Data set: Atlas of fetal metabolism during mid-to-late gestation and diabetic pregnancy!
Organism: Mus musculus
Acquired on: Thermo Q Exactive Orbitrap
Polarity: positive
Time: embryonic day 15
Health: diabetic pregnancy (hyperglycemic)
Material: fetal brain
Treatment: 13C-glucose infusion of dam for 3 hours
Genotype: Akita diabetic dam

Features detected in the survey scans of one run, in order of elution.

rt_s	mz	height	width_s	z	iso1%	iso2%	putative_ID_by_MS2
82	590.358	2.2e6	12	-	-	-
82	518.337	9.1e5	12	1	32	-
82	532.353	8.1e5	12	-	-	-
82	509.278	3.4e5	21	-	-	-
85	504.322	6.7e7	15	1	32	5
85	487.295	2.0e6	12	1	29	-
85	836.541	9.3e5	18	1	43	23
85	904.588	6.5e5	21	1	55	-
85	637.302	6.0e5	15	1	29	-
85	72.703	4.7e5	15	-	-	-
85	973.583	4.7e5	12	-	-	-
85	990.610	4.0e5	12	1	62	-
85	884.540	3.4e5	15	1	62	-
85	672.340	3.3e5	15	-	-	-
85	812.542	2.9e5	24	-	-	-
88	654.329	8.1e6	18	1	36	8
88	806.566	3.6e6	21	1	48	-
88	638.334	1.1e6	18	1	37	-
88	170.116	6.4e5	15	-	-	-
88	764.520	6.1e5	18	1	53	-
88	748.524	5.8e5	15	1	46	-
88	256.849	4.6e5	21	-	-	-
88	680.478	4.6e5	21	1	45	-
88	902.575	4.3e5	24	1	57	-
88	801.549	3.9e5	18	-	-	-
88	419.314	3.2e5	48	-	-	-	C26H43O4+
88	485.288	3.2e5	27	-	-	-
88	724.525	3.1e5	24	-	-	-
88	351.242	2.9e5	21	3	69	-
88	790.534	2.7e5	21	-	-	-
88	718.536	2.7e5	27	-	-	-
88	774.540	2.6e5	15	-	-	-
88	750.538	2.6e5	24	-	-	-
88	792.550	2.5e5	24	-	-	-
91	732.551	1.8e7	24	1	41	25
91	758.566	8.5e6	24	1	50	-
91	782.566	7.3e6	24	1	52	25
91	730.535	5.8e6	24	1	47	-
91	768.566	4.5e6	21	1	56	15
91	808.582	3.9e6	21	1	53	-
91	704.520	3.8e6	23	1	43	-
91	786.598	2.9e6	24	1	42	27	PC 36:2, C44H84NO8P [M+H]+
91	780.551	2.7e6	24	1	49	-
91	810.597	2.3e6	24	1	47	19	PC 38:4, C46H84NO8P [M+H]+
91	502.314	2.1e6	21	1	32	-
91	756.551	1.6e6	24	1	56	-
91	832.582	1.3e6	21	1	49	-
91	804.551	1.3e6	21	1	50	-
91	918.574	1.1e6	18	1	50	-
91	754.535	1.1e6	24	1	43	-
91	728.520	1.1e6	24	1	49	-
91	81.394	1.1e6	24	-	-	-
91	468.189	1.0e6	20	1	23	-
91	834.596	8.9e5	21	1	54	-
91	678.504	7.0e5	23	1	45	-
91	466.174	5.9e5	18	-	-	-
91	84.285	4.7e5	24	-	-	-
91	300.198	4.5e5	15	2	40	-
91	830.566	4.2e5	24	1	46	-
91	86.951	4.0e5	21	-	-	-
91	778.534	4.0e5	24	1	54	-
91	81.505	3.9e5	24	-	-	-
91	702.504	3.9e5	23	1	58	-
91	389.252	3.4e5	15	3	102	-
91	312.325	3.2e5	29	-	-	-
91	81.170	3.1e5	21	-	-	-
91	794.602	2.9e5	24	-	-	-
91	557.503	2.7e5	27	-	-	-
91	396.309	2.6e5	29	-	-	-
94	760.582	1.4e7	27	1	46	15	PC 34:1, C42H82NO8P [M+H]+
94	706.535	4.5e6	23	1	46	13	PC 30:0, C38H76NO8P [M+H]+
94	282.226	2.4e6	29	1	20	-
94	310.309	1.3e6	26	1	29	-
94	591.580	1.2e6	21	1	37	-
94	84.508	7.1e5	27	-	-	-
94	593.596	6.0e5	23	1	52	-
94	384.770	5.6e5	24	2	53	-
94	563.705	5.2e5	27	-	-	-
94	766.553	4.8e5	20	1	61	-
94	325.320	4.8e5	26	-	-	-
94	451.162	4.8e5	20	-	-	-
94	703.572	4.3e5	29	1	37	-
94	282.303	4.0e5	26	-	-	-
94	394.351	3.8e5	23	-	-	-
94	619.611	3.8e5	21	1	57	-
94	746.603	3.7e5	23	-	-	-
94	142.122	3.4e5	42	-	-	-
94	488.357	3.4e5	20	-	-	-
94	438.377	3.4e5	20	-	-	-
94	84.620	3.2e5	21	-	-	-
94	293.190	3.2e5	23	-	-	-
94	444.330	3.0e5	21	-	-	-
94	482.404	3.0e5	23	-	-	-
94	441.786	2.6e5	27	2	49	-
97	282.278	3.4e8	26	1	20	2
97	563.549	1.4e8	24	1	40	10
97	561.533	2.7e7	24	1	41	-
97	299.304	1.8e7	26	1	19	2	C18H39N2O+
97	284.293	1.2e7	29	1	20	3
97	297.289	1.0e7	26	1	21	-
97	559.518	2.5e6	24	1	36	-
97	404.218	2.2e6	24	1	22	10
97	265.252	1.8e6	26	1	18	-
97	170.117	1.5e6	21	1	11	-
97	188.128	9.5e5	24	-	-	-
97	243.182	8.2e5	21	2	40	-
97	280.279	7.1e5	24	-	-	-
97	280.212	6.3e5	24	-	-	-
97	245.225	6.2e5	26	-	-	-
97	70.569	6.1e5	26	-	-	-
97	611.533	5.9e5	21	1	45	-
97	247.241	5.3e5	26	-	-	-
97	153.090	5.2e5	21	-	-	-
97	280.142	4.5e5	18	-	-	-
97	280.275	4.4e5	24	-	-	-
97	280.310	4.3e5	15	-	-	-
97	295.273	4.0e5	26	-	-	-
97	338.340	3.8e5	30	-	-	-
97	350.325	3.3e5	18	-	-	-
97	246.151	3.3e5	18	-	-	-
97	323.304	3.1e5	29	-	-	-
97	140.885	3.1e5	24	-	-	-
97	72.044	3.0e5	15	-	-	-
97	279.158	2.8e5	38	-	-	-
97	400.304	2.6e5	23	-	-	-
100	280.263	9.4e7	26	1	19	2
100	537.533	1.5e7	24	1	37	6	C34H69N2O2+
100	256.262	1.5e7	26	1	17	1
100	278.247	8.9e6	24	1	20	6
100	404.205	7.1e6	21	1	27	3	C22H30NO6+
100	298.273	3.7e6	24	1	24	-
100	296.257	3.3e6	24	1	20	4
100	263.236	3.2e6	26	1	18	-	C18H31O+
100	387.191	1.9e6	24	1	17	-
100	387.179	1.8e6	24	1	24	-
100	535.518	1.6e6	21	1	36	-
100	509.502	9.3e5	24	1	38	-
100	347.289	8.9e5	26	1	25	-
100	316.320	6.5e5	24	1	23	-
100	282.308	5.3e5	24	1	24	-
100	419.169	5.2e5	21	-	-	-
100	420.200	4.2e5	21	-	-	-
100	668.463	4.1e5	24	1	58	-
100	502.292	4.0e5	18	-	-	-
100	198.185	3.8e5	26	-	-	-
100	579.544	3.7e5	18	-	-	-
100	563.185	3.2e5	29	1	47	-
100	301.320	2.9e5	32	-	-	-
100	109.101	2.8e5	32	-	-	-
100	302.244	2.6e5	39	-	-	-
100	283.153	2.6e5	32	-	-	-
103	316.283	2.9e6	21	1	18	-	C18H38NO3+
103	288.288	2.8e6	24	1	21	-
103	294.242	2.0e6	21	1	19	-
103	314.268	1.8e6	21	1	19	-
103	228.231	1.3e6	24	1	20	-
103	524.369	1.2e6	24	1	33	-
103	200.200	8.9e5	18	-	-	-
103	511.518	7.1e5	24	1	40	-
103	310.236	6.5e5	21	1	18	-
103	481.471	6.0e5	18	1	44	-
103	282.213	5.4e5	29	-	-	-
103	191.164	5.1e5	24	-	-	-
103	292.226	4.9e5	24	-	-	-
103	219.186	4.6e5	18	-	-	-
103	436.195	3.5e5	18	-	-	-
103	280.136	3.5e5	27	-	-	-
103	526.290	3.4e5	21	-	-	-
103	282.347	3.3e5	21	-	-	-
103	426.356	3.3e5	21	-	-	-
103	283.116	3.2e5	21	-	-	-
103	270.242	3.1e5	24	-	-	-
103	320.255	2.8e5	21	-	-	-
103	540.552	2.8e5	24	-	-	-
103	273.289	2.6e5	26	-	-	-
106	163.132	4.5e6	15	1	9	-
106	282.333	1.7e6	24	1	20	-
106	180.159	1.6e6	15	-	-	-
106	312.252	1.0e6	24	-	-	-
106	522.354	9.7e5	24	1	39	-
106	400.341	7.0e5	21	1	26	-
106	276.232	5.4e5	24	1	23	-
106	328.247	5.3e5	21	-	-	-
106	330.262	5.2e5	24	-	-	-
106	280.317	4.5e5	24	-	-	-
106	282.248	4.5e5	27	-	-	-
106	282.220	2.6e5	30	-	-	-
106	308.221	2.6e5	21	-	-	-
106	544.338	2.6e5	21	-	-	-
106	520.338	2.4e5	18	-	-	-
106	469.174	2.4e5	12	-	-	-
109	258.278	7.6e6	21	1	18	-
109	496.338	5.9e6	24	1	26	7	LPC 16:0, C24H50NO7P [M+H]+
109	212.164	8.1e5	21	1	14	-
109	186.148	5.7e5	15	-	-	-
109	292.239	4.8e5	21	-	-	-
109	494.322	4.8e5	21	1	34	-
109	264.208	4.2e5	18	-	-	-
109	468.307	4.1e5	18	-	-	-
109	372.309	3.5e5	18	-	-	-
109	227.163	2.9e5	18	-	-	-
109	203.138	2.8e5	18	-	-	-
109	309.226	2.7e5	18	-	-	-
109	182.153	2.7e5	35	-	-	-
109	210.148	2.4e5	35	-	-	-
112	230.247	1.7e7	18	1	15	1
112	241.190	5.3e6	15	1	16	-
112	172.133	4.4e6	21	1	9	-	C9H18NO2+
112	282.150	1.2e6	30	-	-	-
112	327.336	3.8e5	54	1	30	-
112	155.106	3.4e5	27	-	-	-
112	344.226	3.0e5	18	-	-	-
114	135.101	4.1e6	12	1	6	-
114	229.190	2.2e6	12	1	14	-
114	152.128	9.9e5	18	-	-	-
114	190.143	6.5e5	15	-	-	-
114	302.195	5.0e5	12	-	-	-
114	170.153	4.6e5	15	-	-	-
114	603.339	4.1e5	12	-	-	-
114	158.117	2.8e5	15	-	-	-
114	165.112	2.7e5	9	-	-	-
114	188.164	2.5e5	9	-	-	-
117	192.159	1.7e8	12	1	10	-	Triisopropanolamine, C9H21NO3 [M+H]+
117	275.141	6.3e6	9	1	13	-
117	174.148	2.6e6	15	1	8	-
117	215.175	1.0e6	12	-	-	-
117	143.106	6.7e5	19	-	-	-
117	256.174	5.6e5	9	-	-	-
117	88.075	5.1e5	15	-	-	-
117	167.106	4.1e5	15	-	-	-
117	185.117	3.9e5	15	-	-	-
120	201.159	5.6e7	12	1	11	-
120	184.133	4.1e6	12	1	11	-
120	256.130	3.5e6	12	1	8	-
120	247.166	1.5e6	12	1	13	-
120	195.122	1.5e6	9	-	-	-
120	160.133	1.3e6	12	-	-	-
120	156.138	1.0e6	12	-	-	-
120	192.087	7.4e5	12	-	-	-
120	202.143	7.2e5	12	-	-	-
120	223.141	6.4e5	9	-	-	-
120	138.127	5.4e5	9	-	-	-
120	192.228	4.7e5	19	-	-	-
120	310.221	4.2e5	16	-	-	-
120	204.122	3.7e5	9	-	-	-
120	202.156	3.4e5	9	-	-	-
120	218.155	3.4e5	12	-	-	-
120	174.112	3.1e5	9	-	-	-
120	192.195	2.5e5	9	-	-	-
123	304.260	5.7e5	48	-	-	-
123	342.310	3.1e5	60	-	-	-
123	114.091	2.5e5	34	-	-	-
127	385.341	4.5e5	28	1	25	-
127	260.185	3.6e5	25	-	-	-
127	313.320	3.4e5	52	-	-	-
130	104.071	1.3e6	156	-	-	-
130	190.107	3.5e5	227	-	-	-	C8H16NO4+
130	151.096	3.2e5	25	-	-	-
130	168.122	2.8e5	22	-	-	-
133	198.052	3.3e6	22	1	5	-	C5H13NO5P+
133	181.025	2.0e6	22	1	5	-
133	118.086	8.8e5	90	-	-	-	C5H12NO2+
133	192.068	4.2e5	51	1	12	-
133	222.052	4.2e5	22	-	-	-
136	208.154	3.8e5	32	1	10	-
139	298.096	3.0e6	32	1	12	4	5'-methylthioadenosine, C11H15N5O3S [M+H]+
145	148.042	1.1e6	45	1	5	5	C5H10NO2S+
152	144.982	4.0e5	32	1	5	47
155	123.055	9.3e6	26	1	7	-	C6H6N2O [M+H]+
162	153.065	2.2e6	32	1	7	1	C7H8N2O2 [M+H]+
165	250.092	3.2e5	35	1	12	-
168	246.169	4.4e5	54	-	-	-
171	234.076	7.4e5	184	1	8	5
178	168.065	4.8e5	29	1	8	-	C8H10NO3+
184	232.154	4.6e6	48	1	16	24	C11H22NO4+
197	323.180	2.6e5	55	1	14	-
200	220.117	1.8e7	55	1	10	1	pantothenic acid, C9H17NO5 [M+H]+
200	242.099	1.8e6	45	1	9	1	pantothenic acid, C9H17NO5 [M+Na]+
200	134.027	7.1e5	41	1	5	-
203	202.107	2.7e5	58	1	10	-	C9H16NO4+
207	268.103	9.5e5	42	1	13	-	C10H14N5O4+
213	258.107	3.9e5	42	1	12	-
219	118.086	7.0e5	42	-	-	-
223	136.061	1.1e6	22	-	-	-
223	239.138	5.5e5	162	-	-	-	C12H19N2O3+
223	168.032	2.7e5	32	1	8	6
226	218.138	1.5e6	41	1	23	7
226	132.065	1.3e6	48	1	7	4	C5H10NO3+
232	166.086	1.5e7	13	-	-	-	C9H11NO2 [M+H]+
235	114.066	6.3e6	32	1	4	-
235	166.144	2.5e5	35	1	7	-
239	158.117	1.9e6	38	1	9	-	C8H16NO2+
239	166.073	5.7e5	41	1	10	-
239	377.173	5.2e5	25	1	16	4
239	241.154	4.4e5	110	1	14	-	C12H21N2O3+
239	166.062	3.6e5	22	1	9	-
239	294.153	3.2e5	35	1	23	11
242	166.086	3.5e7	19	1	10	-	C9H11NO2 [M+H]+
242	120.081	3.9e6	22	1	9	-	C8H10N+
242	226.081	3.8e5	32	1	11	-
245	137.080	5.8e5	9	1	13	-
245	298.113	4.0e5	44	1	11	-
251	154.107	4.7e5	19	-	-	-
254	137.080	1.4e6	19	1	5	-
254	302.124	8.7e5	16	1	14	-
257	118.086	8.4e5	41	-	-	-
257	262.164	3.1e5	41	-	-	-
260	137.045	1.1e7	26	1	6	-
260	88.076	9.9e5	16	1	4	-
260	240.108	5.5e5	38	1	11	-	C9H14N5O3+
260	132.118	2.7e5	10	-	-	-
260	132.061	2.4e5	16	-	-	-
264	86.097	1.2e6	13	1	7	-
264	343.188	3.8e5	56	1	15	-
264	112.051	3.5e5	41	-	-	-
267	132.102	3.6e7	41	1	0	-
267	144.101	5.2e6	32	1	7	-	C7H14NO2+
267	268.139	3.4e6	32	1	12	1
267	133.105	2.6e6	41	1	3	-
267	209.091	1.3e6	29	1	10	-	Kynurenine, C10H12N2O3 [M+H]+
267	219.097	1.0e6	32	1	16	12
267	228.097	6.3e5	35	1	11	-	C9H14N3O4+
270	162.076	2.5e6	25	1	15	10	Glutamic acid gamma methyl ester, C6H11NO4 [M+H]+
270	241.079	2.8e5	32	1	20	11
273	159.027	7.1e5	32	1	6	-
273	204.154	6.2e5	28	1	13	17
273	175.001	2.6e5	32	-	-	-
277	121.072	4.6e6	22	1	7	-
277	86.097	1.2e6	15	-	-	-
277	204.200	5.5e5	28	1	12	19
277	204.093	5.3e5	19	-	-	-
277	204.115	4.8e5	32	1	12	22
277	204.043	3.2e5	28	-	-	-
277	132.142	3.0e5	19	1	7	-
277	132.086	2.7e5	19	-	-	-
280	204.122	7.7e7	35	1	13	18	C9H18NO4+
280	132.096	2.5e5	41	-	-	-
283	204.090	6.2e5	32	-	-	-
283	204.157	4.1e5	19	1	15	24
283	132.119	2.6e5	34	-	-	-
286	133.031	1.2e6	9	1	11	7
286	118.052	6.7e5	12	1	6	-
286	204.046	4.7e5	22	-	-	-
286	132.062	3.4e5	41	-	-	-
286	204.151	2.4e5	22	-	-	-
289	118.072	7.9e5	28	1	5	-
289	118.082	6.7e5	25	-	-	-
289	286.096	6.3e5	19	1	13	6
289	118.120	5.7e5	9	1	5	-
289	119.083	3.5e5	34	-	-	-
292	118.086	8.9e7	31	1	6	-
292	150.058	2.7e7	28	1	6	5	Methionine, C5H11NO2S [M+H]+
292	133.031	1.8e6	22	1	7	4
292	189.086	8.6e5	31	1	10	5	Aceglutamide, C7H12N2O4 [M+H]+
292	104.053	3.1e5	25	1	8	-
292	291.069	2.8e5	22	1	14	-
292	204.197	2.6e5	19	-	-	-
295	248.148	2.3e6	31	1	15	16	CAR 4:0;O, C11H21NO5 [M+H]+
295	118.082	6.6e5	31	-	-	-
295	118.120	6.4e5	16	1	5	-
295	118.091	5.7e5	31	-	-	-
295	118.090	5.3e5	31	-	-	-
295	118.074	5.3e5	24	1	8	-
295	361.144	3.5e5	34	1	12	9
298	118.101	6.4e5	31	1	7	-
298	227.078	5.4e5	15	1	11	-
301	269.087	7.1e5	34	1	13	-
301	148.060	5.8e5	31	1	7	27
301	118.121	5.7e5	18	-	-	-
301	409.185	5.2e5	15	1	21	-
301	118.068	2.6e5	25	-	-	-
304	205.097	9.9e6	28	1	12	1	C11H13N2O2+
304	188.070	3.5e6	24	1	12	-
304	118.052	4.0e5	24	-	-	-
304	473.176	3.8e5	21	1	25	-
304	146.060	2.6e5	24	1	10	-
308	416.183	4.8e5	24	1	20	-
310	350.102	1.1e6	15	1	12	4
310	157.060	5.2e5	24	1	8	-
313	138.055	7.3e6	28	1	7	-	C7H8NO2+
313	405.141	1.7e6	18	1	17	3
313	332.145	7.6e5	18	1	11	-
313	423.077	7.1e5	21	1	11	4
313	315.157	3.2e5	37	-	-	-
316	201.052	8.7e6	24	1	5	1
316	134.117	2.0e6	31	1	6	-	Diisopropanolamine, C6H15NO2 [M+H]+
316	223.033	1.1e6	31	1	6	-
316	304.114	8.4e5	18	1	10	-
316	401.096	6.8e5	15	1	11	-
316	194.048	6.5e5	21	1	9	5
316	218.078	5.4e5	21	1	5	-
316	434.120	3.8e5	28	1	14	-
320	444.136	7.6e5	18	1	16	3
320	222.096	3.0e5	28	1	9	-
320	348.140	2.6e5	18	-	-	-
323	148.096	2.4e6	25	1	6	-	C6H14NO3+
323	318.130	1.5e6	16	1	10	2
323	175.071	4.0e5	22	1	9	8
323	455.179	3.4e5	22	1	16	6
326	244.092	4.8e6	25	1	10	1
